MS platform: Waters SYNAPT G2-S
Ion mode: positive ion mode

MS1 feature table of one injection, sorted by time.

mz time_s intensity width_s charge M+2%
325.211 428 1.3e3 79 - -
837.604 428 1.2e3 109 - -
415.035 428 1.2e3 104 - -
325.187 428 1.1e3 159 - -
207.032 428 1.1e3 53 - -
439.198 428 1.1e3 34 - -
761.601 428 1.1e3 111 - -
813.595 428 1.0e3 55 - -
195.112 428 1.0e3 29 - -
177.112 428 1.0e3 62 - -
212.164 428 1.0e3 80 - -
380.294 428 1.0e3 24 - -
512.413 428 1.0e3 125 - -
157.134 428 9.9e2 53 - -
458.274 428 9.9e2 70 - -
237.159 428 9.7e2 58 - -
198.160 428 9.4e2 116 - -
357.068 428 9.4e2 75 - -
811.602 428 9.0e2 79 - -
169.097 428 9.0e2 21 - -
252.206 428 8.7e2 51 - -
184.144 428 8.6e2 33 - -
252.194 428 8.0e2 33 - -
283.050 428 7.9e2 34 - -
210.112 428 7.7e2 24 - -
179.118 428 7.7e2 72 - -
152.070 428 7.6e2 29 - -
255.217 428 7.3e2 36 - -
266.998 428 6.8e2 50 - -
221.084 428 6.6e2 26 - -
537.484 428 5.7e2 41 - -
349.328 428 5.7e2 33 - -
322.211 433 2.5e3 80 - -
298.187 433 2.0e3 79 - -
187.144 433 1.9e3 46 - -
842.674 433 1.9e3 53 - -
204.113 433 1.8e3 50 - -
203.150 433 1.8e3 55 - -
237.196 433 1.8e3 125 - -
133.086 433 1.7e3 43 - -
310.219 433 1.6e3 103 - -
380.094 433 1.5e3 26 - -
839.645 433 1.5e3 38 - -
294.205 433 1.5e3 72 - -
125.071 433 1.4e3 96 - -
173.129 433 1.4e3 74 - -
521.210 433 1.3e3 62 - -
275.110 433 1.3e3 38 - -
814.626 433 1.1e3 42 - -
253.191 433 1.1e3 103 - -
249.134 433 1.1e3 50 - -
143.118 433 1.1e3 46 - -
371.101 433 9.7e2 41 - -
432.279 433 9.6e2 145 - -
379.192 433 9.5e2 212 - -
538.163 433 9.1e2 74 - -
652.408 433 9.0e2 17 - -
836.597 433 8.6e2 33 - -
811.584 433 8.1e2 58 - -
214.155 433 8.0e2 62 - -
197.128 433 7.0e2 53 - -
761.575 433 6.8e2 29 - -
166.086 437 1.2e3 63 - -
430.088 437 1.1e3 84 - -
180.102 437 1.0e3 79 - -
603.525 437 8.7e2 41 - -
317.218 437 8.3e2 54 - -
776.576 437 7.8e2 137 - -
719.517 437 7.2e2 216 - -
710.202 437 6.7e2 66 - -
178.123 449 7.2e2 65 - -
511.213 449 6.8e2 37 - -
229.155 449 6.8e2 74 - -
166.107 454 2.2e3 38 - -
423.161 454 1.2e3 87 - -
615.402 454 1.2e3 34 - -
467.187 454 9.1e2 49 - -
218.108 454 9.0e2 72 - -
274.169 454 9.0e2 22 - -
747.552 454 7.5e2 41 - -
290.174 454 7.2e2 66 - -
208.133 454 5.9e2 46 - -
534.312 454 5.4e2 25 - -
271.201 457 2.3e3 21 - -
829.672 457 2.3e3 55 - -
312.228 457 1.7e3 51 - -
284.157 457 1.4e3 21 - -
815.658 457 1.4e3 29 - -
117.102 457 1.3e3 62 - -
309.187 457 1.1e3 79 - -
319.136 457 1.0e3 41 - -
665.456 457 8.1e2 29 - -
629.313 457 7.8e2 36 - -
621.392 457 7.8e2 70 - -
155.118 457 7.1e2 79 - -
126.128 462 2.3e3 25 - -
787.592 462 1.6e3 36 - -
186.160 462 1.5e3 58 - -
225.159 462 1.4e3 33 - -
296.065 462 1.4e3 67 - -
243.169 462 1.2e3 29 - -
787.622 462 1.1e3 24 - -
311.201 462 1.1e3 49 - -
227.140 462 1.0e3 42 - -
423.218 462 1.0e3 84 - -
335.167 462 9.5e2 66 - -
132.102 462 8.2e2 17 - -
401.263 462 8.0e2 34 - -
571.272 462 6.6e2 78 - -
238.179 462 6.3e2 25 - -
529.887 462 6.0e2 24 - -
376.357 462 5.8e2 73 - -
429.090 466 1.8e3 41 - -
383.249 466 1.2e3 33 - -
556.439 466 7.8e2 79 - -
259.282 466 7.5e2 54 - -
459.283 466 6.6e2 58 - -
401.235 466 6.3e2 82 - -
363.308 466 5.8e2 37 - -
237.233 466 5.6e2 49 - -
128.118 471 2.3e3 25 - -
272.160 471 1.1e3 87 - -
175.144 471 1.1e3 44 - -
799.246 474 1.0e3 41 - -
537.162 474 7.9e2 54 - -
227.222 478 8.9e2 46 - -
357.208 483 6.9e2 54 - -
457.301 483 6.5e2 20 - -
144.982 483 6.1e2 29 - -
551.500 483 5.2e2 20 - -
787.606 486 6.3e2 32 - -
122.981 491 1.2e3 49 - -
255.218 491 7.5e2 34 - -
815.629 491 5.3e2 25 - -
144.927 495 2.0e3 104 - -
114.103 495 8.3e2 24 - -
162.009 495 7.0e2 36 - -
354.206 495 5.8e2 53 - -
312.362 495 5.4e2 25 - -
217.118 495 4.6e2 46 - -
262.980 499 1.4e3 37 - -
477.298 499 1.1e3 187 - -
230.187 499 6.9e2 66 - -
254.188 499 6.9e2 29 - -
845.680 499 6.4e2 37 - -
577.361 499 5.6e2 20 - -
247.165 503 1.4e3 45 - -
439.195 503 1.1e3 37 - -
157.133 503 9.6e2 46 - -
336.914 503 8.1e2 33 - -
673.339 503 7.7e2 73 - -
203.186 503 7.2e2 37 - -
629.312 503 6.8e2 37 - -
652.409 503 5.3e2 44 - -
156.042 507 2.5e3 67 - -
352.887 507 1.3e3 37 - -
174.160 507 1.3e3 46 - -
139.915 507 8.8e2 87 - -
217.191 507 8.3e2 49 - -
265.176 507 7.5e2 49 - -
338.968 511 1.9e3 29 - -
213.207 511 1.9e3 50 - -
257.233 511 1.8e3 49 - -
436.942 511 1.6e3 25 - -
136.940 511 1.4e3 34 - -
158.996 511 1.2e3 37 - -
313.296 511 1.0e3 51 - -
329.291 511 9.4e2 46 - -
605.366 511 9.1e2 21 - -
383.077 511 8.7e2 24 - -
325.112 511 8.3e2 33 - -
342.137 511 8.2e2 63 - -
216.171 511 7.7e2 46 - -
400.893 511 7.6e2 33 - -
343.233 511 7.2e2 17 - -
128.954 511 5.5e2 37 - -
200.177 511 5.1e2 37 - -
341.353 511 4.2e2 24 - -
294.928 515 2.4e3 34 - -
278.953 515 2.2e3 34 - -
392.905 515 2.0e3 29 - -
227.223 515 1.5e3 38 - -
225.207 515 1.4e3 54 - -
514.231 515 1.4e3 33 2 -
102.968 515 1.3e3 42 - -
203.223 515 1.3e3 37 - -
452.918 515 1.2e3 22 - -
101.008 515 1.1e3 46 - -
143.154 515 9.4e2 66 - -
420.968 515 8.9e2 17 - -
172.133 515 7.2e2 51 - -
378.931 515 6.9e2 24 - -
143.019 515 6.3e2 21 - -
180.978 515 5.9e2 21 - -
245.233 520 2.2e3 46 - -
360.958 520 1.8e3 37 - -
259.249 520 1.5e3 41 - -
125.026 520 1.4e3 42 - -
384.222 520 1.3e3 54 - -
368.861 520 1.2e3 34 - -
